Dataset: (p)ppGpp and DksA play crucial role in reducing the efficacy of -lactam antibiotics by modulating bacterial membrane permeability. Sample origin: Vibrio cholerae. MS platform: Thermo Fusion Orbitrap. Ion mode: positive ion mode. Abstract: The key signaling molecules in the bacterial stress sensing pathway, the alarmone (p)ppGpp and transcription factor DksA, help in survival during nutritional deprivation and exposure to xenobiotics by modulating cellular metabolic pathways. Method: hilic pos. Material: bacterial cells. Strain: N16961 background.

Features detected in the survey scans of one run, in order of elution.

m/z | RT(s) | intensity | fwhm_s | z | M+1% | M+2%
196.9524 | 764 | 1.6e4 | 467 | - | - | -
266.8392 | 764 | 7.2e3 | 318 | - | - | -
155.1067 | 766 | 6.2e3 | 89 | - | - | -
306.2639 | 766 | 5.9e3 | 234 | - | - | -
392.6518 | 768 | 6.6e3 | 27 | - | - | -
122.0894 | 771 | 8.4e3 | 314 | - | - | -
274.2459 | 771 | 5.8e3 | 53 | - | - | -
226.1591 | 773 | 6.5e3 | 117 | - | - | -
286.8027 | 773 | 5.8e3 | 25 | - | - | -
457.2716 | 780 | 6.4e3 | 194 | - | - | -
382.7049 | 780 | 5.9e3 | 75 | - | - | -
199.2057 | 785 | 1.2e4 | 470 | - | - | -
234.9173 | 787 | 6.5e3 | 50 | - | - | -
310.8203 | 789 | 6.3e3 | 61 | - | - | -
356.7723 | 789 | 5.9e3 | 82 | - | - | -
684.2029 | 791 | 6.3e3 | 50 | - | - | -
195.1227 | 794 | 1.3e4 | 18 | - | - | -
276.2533 | 794 | 8.0e3 | 76 | - | - | -
284.8054 | 794 | 5.9e3 | 80 | - | - | -
203.0811 | 798 | 4.0e4 | 7 | - | - | -
289.1412 | 798 | 5.9e3 | 130 | - | - | -
482.6554 | 802 | 6.3e3 | 76 | - | - | -
218.9433 | 802 | 6.1e3 | 314 | - | - | -
202.0560 | 802 | 5.9e3 | 18 | - | - | -
181.0285 | 803 | 6.5e4 | 556 | - | - | -
416.2150 | 803 | 6.0e3 | 69 | - | - | -
191.1278 | 803 | 5.7e3 | 55 | - | - | -
166.0518 | 805 | 6.3e3 | 240 | - | - | -
394.3469 | 807 | 6.4e3 | 27 | - | - | -
174.1601 | 807 | 6.3e3 | 29 | - | - | -
372.3191 | 807 | 5.7e3 | 48 | - | - | -
460.6264 | 809 | 6.6e3 | 27 | - | - | -
137.1074 | 809 | 6.1e3 | 103 | - | - | -
408.7411 | 809 | 5.7e3 | 66 | - | - | -
290.2690 | 811 | 9.9e3 | 52 | - | - | -
195.0876 | 811 | 6.0e3 | 50 | - | - | -
183.1016 | 814 | 5.7e3 | 108 | - | - | -
263.2493 | 816 | 9.8e3 | 76 | - | - | -
536.6034 | 816 | 6.4e3 | 14 | - | - | -
277.2653 | 818 | 2.4e4 | 746 | - | - | -
421.3223 | 818 | 6.0e3 | 108 | - | - | -
310.8202 | 821 | 5.9e3 | 14 | - | - | -
195.1229 | 823 | 1.2e4 | 30 | - | - | -
270.8849 | 826 | 8.8e3 | 94 | - | - | -
366.7250 | 826 | 6.0e3 | 129 | - | - | -
122.0601 | 828 | 6.6e3 | 89 | - | - | -
584.6092 | 828 | 6.2e3 | 62 | - | - | -
388.3423 | 830 | 6.4e3 | 43 | - | - | -
110.0601 | 830 | 6.3e3 | 114 | - | - | -
278.9555 | 832 | 1.1e4 | 139 | - | - | -
562.6273 | 837 | 6.5e3 | 43 | - | - | -
195.1228 | 839 | 1.1e4 | 23 | - | - | -
252.8055 | 841 | 1.1e4 | 508 | - | - | -
444.4049 | 842 | 6.6e3 | 412 | - | - | -
199.1917 | 846 | 7.3e3 | 515 | - | - | -
95.0605 | 846 | 6.6e3 | 46 | - | - | -
388.3422 | 846 | 6.2e3 | 131 | - | - | -
270.8287 | 850 | 9.1e3 | 520 | - | - | -
474.6029 | 850 | 6.2e3 | 21 | - | - | -
202.0560 | 851 | 6.7e3 | 21 | - | - | -
306.2428 | 853 | 6.5e3 | 197 | - | - | -
324.7115 | 855 | 6.1e3 | 186 | - | - | -
289.1412 | 855 | 6.0e3 | 149 | - | - | -
122.0894 | 857 | 7.6e3 | 378 | - | - | -
436.6471 | 858 | 6.2e3 | 83 | - | - | -
219.1744 | 858 | 5.8e3 | 55 | - | - | -
297.2400 | 862 | 7.5e3 | 174 | - | - | -
165.0509 | 864 | 3.7e4 | 705 | - | - | -
127.0867 | 864 | 6.6e3 | 384 | - | - | -
111.0918 | 864 | 6.4e3 | 53 | - | - | -
144.1020 | 864 | 6.1e3 | 215 | - | - | -
334.3034 | 865 | 6.1e3 | 193 | - | - | -
96.0445 | 867 | 6.9e3 | 186 | - | - | -
390.6600 | 867 | 6.2e3 | 96 | - | - | -
684.2030 | 867 | 5.7e3 | 191 | - | - | -
179.1278 | 869 | 6.0e3 | 25 | - | - | -
195.1228 | 871 | 1.4e4 | 27 | - | - | -
139.1482 | 871 | 1.2e4 | 621 | - | - | -
394.3470 | 871 | 6.9e3 | 82 | - | - | -
345.0871 | 871 | 6.0e3 | 34 | - | - | -
426.6943 | 873 | 8.3e3 | 57 | - | - | -
320.8401 | 873 | 6.3e3 | 20 | - | - | -
175.1329 | 874 | 1.4e4 | 82 | - | - | -
99.0554 | 876 | 6.0e3 | 82 | - | - | -
160.0455 | 878 | 6.7e3 | 186 | - | - | -
378.6809 | 878 | 6.1e3 | 163 | - | - | -
124.0870 | 878 | 5.8e3 | 142 | - | - | -
263.2494 | 880 | 1.1e4 | 59 | - | - | -
141.0053 | 881 | 7.6e3 | 346 | - | - | -
328.7356 | 881 | 7.4e3 | 513 | - | - | -
113.0710 | 883 | 8.2e3 | 142 | - | - | -
212.8423 | 885 | 5.9e3 | 34 | - | - | -
114.0663 | 887 | 9.4e3 | 67 | - | - | -
127.1118 | 887 | 5.9e3 | 78 | - | - | -
272.2584 | 887 | 5.8e3 | 43 | - | - | -
315.2531 | 890 | 6.9e3 | 281 | - | - | -
101.0962 | 896 | 8.0e3 | 731 | - | - | -
537.1658 | 896 | 7.8e3 | 43 | - | - | -
200.8939 | 896 | 5.8e3 | 59 | - | - | -
171.1016 | 897 | 6.0e3 | 137 | - | - | -
310.8202 | 899 | 7.3e3 | 92 | - | - | -
86.0966 | 899 | 6.9e3 | 261 | - | - | -
167.0485 | 899 | 6.5e3 | 303 | - | - | -
137.1074 | 899 | 6.2e3 | 211 | - | - | -
168.1231 | 901 | 6.8e3 | 351 | - | - | -
378.6751 | 901 | 6.6e3 | 85 | - | - | -
124.0870 | 908 | 5.7e3 | 32 | - | - | -
427.3783 | 910 | 8.0e3 | 721 | - | - | -
158.1176 | 910 | 6.8e3 | 12 | - | - | -
253.1799 | 910 | 5.8e3 | 273 | - | - | -
235.1904 | 912 | 6.7e3 | 133 | - | - | -
610.6327 | 912 | 6.0e3 | 14 | - | - | -
176.0931 | 913 | 7.3e3 | 37 | - | - | -
195.1228 | 917 | 1.3e4 | 30 | - | - | -
276.2533 | 917 | 8.0e3 | 21 | - | - | -
414.6181 | 919 | 7.0e3 | 316 | - | - | -
284.7795 | 919 | 6.6e3 | 124 | - | - | -
268.1041 | 919 | 5.7e3 | 169 | - | - | -
262.9779 | 922 | 7.7e3 | 140 | - | - | -
176.0929 | 922 | 6.2e3 | 44 | - | - | -
562.6272 | 924 | 6.2e3 | 59 | - | - | -
199.0390 | 935 | 1.6e4 | 486 | - | - | -
334.8646 | 935 | 5.9e3 | 243 | - | - | -
138.0550 | 936 | 6.9e3 | 208 | - | - | -
392.6518 | 936 | 6.6e3 | 169 | - | - | -
253.2163 | 936 | 6.4e3 | 44 | - | - | -
143.0816 | 938 | 6.2e3 | 259 | - | - | -
195.1229 | 940 | 1.4e4 | 32 | - | - | -
157.0860 | 940 | 7.2e3 | 328 | - | - | -
429.0889 | 942 | 8.2e3 | 138 | - | - | -
433.2417 | 949 | 6.6e3 | 71 | - | - | -
229.1435 | 951 | 5.8e3 | 60 | - | - | -
457.2716 | 954 | 6.7e3 | 108 | - | - | -
141.1638 | 961 | 2.0e4 | 744 | - | - | -
421.3223 | 961 | 6.2e3 | 247 | - | - | -
183.0615 | 963 | 1.6e4 | 392 | - | - | -
146.0812 | 963 | 1.1e4 | 726 | - | - | -
372.3191 | 963 | 5.7e3 | 140 | - | - | -
195.1227 | 965 | 1.2e4 | 7 | - | - | -
134.0812 | 965 | 1.1e4 | 275 | - | - | -
392.6518 | 965 | 7.5e3 | 66 | - | - | -
176.0928 | 965 | 6.1e3 | 21 | - | - | -
124.0244 | 967 | 9.2e3 | 199 | - | - | -
170.1176 | 967 | 6.3e3 | 126 | - | - | -
276.2534 | 968 | 7.6e3 | 74 | - | - | -
79.0214 | 970 | 4.9e4 | 247 | - | - | -
236.1129 | 970 | 6.9e3 | 280 | - | - | -
306.7399 | 970 | 6.1e3 | 25 | - | - | -
294.9294 | 974 | 2.8e4 | 552 | - | - | -
142.0350 | 975 | 2.0e4 | 412 | - | - | -
257.2476 | 975 | 9.0e3 | 573 | - | - | -
195.1228 | 977 | 1.5e4 | 20 | - | - | -
433.2416 | 977 | 6.1e3 | 85 | - | - | -
368.7224 | 977 | 5.9e3 | 170 | - | - | -
126.0663 | 977 | 5.8e3 | 74 | - | - | -
104.0788 | 981 | 6.2e3 | 25 | - | - | -
176.0230 | 982 | 1.3e4 | 348 | - | - | -
469.2771 | 982 | 9.4e3 | 302 | - | - | -
176.0928 | 982 | 6.7e3 | 96 | - | - | -
106.0864 | 982 | 6.2e3 | 220 | - | - | -
120.9663 | 986 | 5.8e3 | 124 | - | - | -
90.0551 | 990 | 1.4e4 | 623 | - | - | -
269.2476 | 990 | 7.7e3 | 206 | - | - | -
195.1227 | 991 | 1.2e4 | 16 | - | - | -
114.0550 | 991 | 6.3e3 | 213 | - | - | -
235.1904 | 991 | 5.7e3 | 158 | - | - | -
520.6294 | 991 | 5.7e3 | 14 | - | - | -
378.6809 | 993 | 6.3e3 | 87 | - | - | -
286.7766 | 995 | 7.6e3 | 200 | - | - | -
268.1041 | 995 | 6.0e3 | 67 | - | - | -
420.3190 | 998 | 3.5e4 | 721 | - | - | -
484.0761 | 998 | 5.9e3 | 113 | - | - | -
179.1278 | 1000 | 5.8e3 | 35 | - | - | -
89.0599 | 1004 | 1.4e4 | 653 | - | - | -
173.0921 | 1004 | 5.9e3 | 94 | - | - | -
108.0809 | 1006 | 7.5e3 | 190 | - | - | -
99.0554 | 1006 | 6.2e3 | 59 | - | - | -
188.1281 | 1007 | 7.4e3 | 433 | - | - | -
611.1845 | 1007 | 5.9e3 | 82 | - | - | -
158.0125 | 1009 | 6.3e4 | 442 | - | - | -
195.1228 | 1009 | 1.2e4 | 16 | - | - | -
226.1590 | 1009 | 7.3e3 | 296 | - | - | -
200.0230 | 1011 | 8.4e4 | 524 | - | - | -
484.6528 | 1011 | 6.0e3 | 44 | - | - | -
297.2401 | 1011 | 6.0e3 | 64 | - | - | -
410.7204 | 1013 | 5.8e3 | 41 | - | - | -
115.0885 | 1018 | 7.4e3 | 305 | - | - | -
306.7399 | 1018 | 5.9e3 | 25 | - | - | -
376.7879 | 1018 | 5.7e3 | 12 | - | - | -
394.3470 | 1018 | 5.7e3 | 110 | - | - | -
284.8054 | 1020 | 7.5e3 | 160 | - | - | -
252.9189 | 1020 | 7.1e3 | 373 | - | - | -
223.1693 | 1020 | 5.7e3 | 44 | - | - | -
98.9755 | 1022 | 1.7e4 | 417 | - | - | -
282.2792 | 1022 | 6.5e3 | 144 | - | - | -
320.3160 | 1022 | 6.0e3 | 172 | - | - | -
366.7250 | 1022 | 5.9e3 | 12 | - | - | -
380.7069 | 1022 | 5.9e3 | 44 | - | - | -
368.8621 | 1023 | 7.0e3 | 401 | - | - | -
125.0427 | 1023 | 5.9e3 | 62 | - | - | -
